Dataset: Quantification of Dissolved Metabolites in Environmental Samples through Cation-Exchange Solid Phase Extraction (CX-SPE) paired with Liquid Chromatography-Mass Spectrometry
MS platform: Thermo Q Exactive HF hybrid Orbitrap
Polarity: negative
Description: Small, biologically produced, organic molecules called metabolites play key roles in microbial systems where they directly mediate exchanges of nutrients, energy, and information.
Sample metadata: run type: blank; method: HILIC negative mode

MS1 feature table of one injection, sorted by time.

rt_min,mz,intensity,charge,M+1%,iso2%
3.84,257.116,3.6e4,-,-,-
3.85,165.041,3.8e4,-,-,-
3.87,171.138,2.2e5,1,15,-
3.87,103.039,1.0e5,-,-,-
3.87,200.002,6.1e4,-,-,-
3.87,218.105,5.8e4,-,-,-
3.87,91.039,4.5e4,-,-,-
3.87,158.035,4.2e4,-,-,-
3.87,96.044,3.9e4,-,-,-
3.87,254.104,3.7e4,-,-,-
3.88,90.009,2.5e5,-,-,-
3.88,160.051,1.5e5,-,-,-
3.88,230.105,6.7e4,-,-,-
3.88,146.054,6.4e4,-,-,-
3.88,121.059,5.1e4,-,-,-
3.88,94.997,4.6e4,-,-,-
3.88,250.145,3.5e4,-,-,-
3.88,134.054,3.5e4,-,-,-
3.90,225.089,1.3e5,-,-,-
3.90,216.089,1.2e5,-,-,-
3.90,110.975,1.1e5,-,-,-
3.90,227.105,7.5e4,-,-,-
3.90,255.100,7.0e4,-,-,-
3.90,212.133,6.6e4,-,-,-
3.90,205.073,6.4e4,-,-,-
3.90,117.019,6.3e4,-,-,-
3.90,200.057,6.2e4,-,-,-
3.90,122.054,5.7e4,-,-,-
3.90,197.083,5.6e4,-,-,-
3.90,172.051,4.7e4,-,-,-
3.90,223.073,4.1e4,-,-,-
3.92,167.053,1.3e5,-,-,-
3.92,61.017,9.7e4,-,-,-
3.92,147.019,5.3e4,-,-,-
3.92,198.954,5.1e4,-,-,-
3.93,212.131,6.2e4,-,-,-
3.93,328.156,4.7e4,-,-,-
3.95,187.081,3.8e4,-,-,-
3.98,61.003,6.3e4,-,-,-
3.98,100.003,5.9e4,-,-,-
3.98,113.023,5.8e4,-,-,-
3.98,421.169,4.3e4,-,-,-
3.99,227.413,5.2e4,-,-,-
3.99,326.188,5.1e4,-,-,-
3.99,419.187,3.6e4,-,-,-
4.01,87.008,2.5e5,-,-,-
4.01,286.912,1.1e5,-,-,-
4.01,82.953,8.2e4,-,-,-
4.01,212.019,6.7e4,-,-,-
4.01,139.975,4.5e4,-,-,-
4.01,225.077,3.9e4,-,-,-
4.04,195.082,4.2e4,-,-,-
4.06,94.963,4.7e4,-,-,-
4.06,155.001,4.2e4,-,-,-
4.07,209.999,5.6e4,-,-,-
4.07,99.044,3.5e4,-,-,-
4.07,155.018,3.4e4,-,-,-
4.09,233.155,4.9e4,-,-,-
4.09,386.183,3.9e4,-,-,-
4.09,325.108,3.5e4,-,-,-
4.10,170.082,4.8e4,-,-,-
4.12,144.056,2.5e5,-,-,-
4.12,146.071,2.4e5,-,-,-
4.12,202.073,1.8e5,-,-,-
4.12,89.013,1.5e5,-,-,-
4.12,173.046,1.5e5,-,-,-
4.12,210.078,1.4e5,-,-,-
4.12,161.046,1.4e5,-,-,-
4.12,225.089,1.3e5,-,-,-
4.12,160.051,1.2e5,-,-,-
4.12,203.093,1.0e5,-,-,-
4.12,204.089,9.0e4,-,-,-
4.12,120.019,8.1e4,-,-,-
4.12,212.016,8.0e4,-,-,-
4.12,237.089,7.6e4,-,-,-
4.12,117.045,7.4e4,-,-,-
4.12,119.034,7.2e4,-,-,-
4.12,95.060,6.9e4,-,-,-
4.12,211.074,6.5e4,-,-,-
4.12,146.046,6.1e4,-,-,-
4.12,117.020,6.0e4,-,-,-
4.12,205.073,5.9e4,-,-,-
4.12,176.057,5.9e4,-,-,-
4.12,199.062,5.7e4,-,-,-
4.12,241.085,5.4e4,-,-,-
4.12,214.109,5.4e4,-,-,-
4.12,266.116,5.3e4,-,-,-
4.12,203.057,5.3e4,-,-,-
4.12,215.105,5.2e4,-,-,-
4.12,61.005,5.1e4,-,-,-
4.12,230.105,5.1e4,-,-,-
4.12,242.105,4.9e4,-,-,-
4.12,139.062,4.4e4,-,-,-
4.12,151.051,4.2e4,-,-,-
4.12,126.030,4.1e4,-,-,-
4.12,269.249,4.0e4,-,-,-
4.12,112.051,4.0e4,-,-,-
4.12,119.043,4.0e4,-,-,-
4.12,217.109,3.6e4,-,-,-
4.12,278.116,3.6e4,-,-,-
4.12,148.070,3.5e4,-,-,-
4.12,107.060,3.4e4,-,-,-
4.14,210.059,2.3e5,-,-,-
4.14,79.029,8.2e4,-,-,-
4.14,94.040,7.1e4,-,-,-
4.14,93.018,5.9e4,-,-,-
4.14,257.240,4.5e4,-,-,-
4.14,254.104,3.9e4,-,-,-
4.14,135.019,3.6e4,-,-,-
4.15,108.044,6.2e4,-,-,-
4.15,366.036,4.0e4,-,-,-
4.15,61.009,3.8e4,-,-,-
4.15,83.043,3.6e4,-,-,-
4.17,90.009,2.5e5,-,-,-
4.17,135.055,1.1e5,-,-,-
4.17,146.035,1.1e5,-,-,-
4.17,119.024,9.9e4,-,-,-
4.17,167.053,9.3e4,-,-,-
4.17,178.073,4.5e4,-,-,-
4.17,162.022,4.3e4,-,-,-
4.17,227.414,4.2e4,-,-,-
4.17,158.035,4.0e4,-,-,-
4.17,135.035,3.5e4,-,-,-
4.18,79.956,1.9e5,-,-,-
4.18,216.089,1.4e5,-,-,-
4.18,133.040,1.4e5,-,-,-
4.18,61.027,7.3e4,-,-,-
4.18,157.011,4.3e4,-,-,-
4.18,82.960,4.1e4,-,-,-
4.18,215.068,3.7e4,-,-,-
4.18,96.044,3.7e4,-,-,-
4.20,141.001,1.5e5,-,-,-
4.20,242.013,5.7e4,-,-,-
4.22,256.029,5.8e4,-,-,-
4.22,93.020,4.6e4,-,-,-
4.22,379.138,3.9e4,-,-,-
4.22,141.066,3.6e4,-,-,-
4.25,144.056,2.6e5,-,-,-
4.25,123.067,2.1e5,-,-,-
4.25,108.019,2.1e5,-,-,-
4.25,116.024,2.1e5,-,-,-
4.25,93.008,2.0e5,-,-,-
4.25,119.060,1.6e5,-,-,-
4.25,111.019,1.4e5,-,-,-
4.25,107.037,1.3e5,-,-,-
4.25,183.067,1.2e5,-,-,-
4.25,160.062,1.1e5,-,-,-
4.25,158.046,1.1e5,-,-,-
4.25,174.067,1.1e5,-,-,-
4.25,109.051,1.1e5,-,-,-
4.25,188.094,1.0e5,-,-,-
4.25,76.987,1.0e5,-,-,-
4.25,104.024,8.7e4,-,-,-
4.25,164.046,8.5e4,-,-,-
4.25,115.029,7.3e4,-,-,-
4.25,189.089,7.1e4,-,-,-
4.25,112.039,6.3e4,-,-,-
4.25,193.073,5.7e4,-,-,-
4.25,257.116,4.7e4,-,-,-
4.25,131.061,4.5e4,-,-,-
4.25,159.030,4.4e4,-,-,-
4.25,172.051,4.1e4,-,-,-
4.25,251.105,3.9e4,-,-,-
4.25,158.054,3.7e4,-,-,-
4.25,192.089,3.5e4,-,-,-
4.26,61.017,1.9e5,-,-,-
4.26,69.008,1.2e5,-,-,-
4.26,164.065,5.1e4,-,-,-
4.26,212.236,3.5e4,-,-,-
4.28,112.014,3.5e4,-,-,-
4.29,227.407,6.0e4,-,-,-
4.29,200.002,5.3e4,-,-,-
4.29,136.862,4.7e4,-,-,-
4.29,96.969,4.6e4,-,-,-
4.29,269.103,4.5e4,-,-,-
4.31,471.943,4.4e4,-,-,-
4.31,198.954,4.1e4,-,-,-
4.33,292.192,4.8e4,-,-,-
4.33,125.071,4.5e4,-,-,-
4.33,140.985,4.4e4,-,-,-
4.34,474.286,3.6e4,-,-,-
4.36,167.053,1.1e5,-,-,-
4.36,61.027,8.5e4,-,-,-
4.36,121.059,3.8e4,-,-,-
4.37,110.939,4.3e4,-,-,-
4.37,205.050,3.8e4,-,-,-
4.37,226.181,3.6e4,-,-,-
4.39,61.998,7.4e4,-,-,-
4.39,211.912,3.7e4,-,-,-
4.42,141.000,1.5e5,-,-,-
4.42,232.925,1.5e5,-,-,-
4.42,196.064,1.1e5,-,-,-
4.42,265.148,7.5e4,-,-,-
4.42,108.995,4.7e4,-,-,-
4.44,210.932,1.1e5,-,-,-
4.44,165.981,5.3e4,-,-,-
4.44,94.963,4.4e4,-,-,-
4.45,188.986,4.0e4,-,-,-
4.45,94.004,3.7e4,-,-,-
4.47,227.401,5.9e4,-,-,-
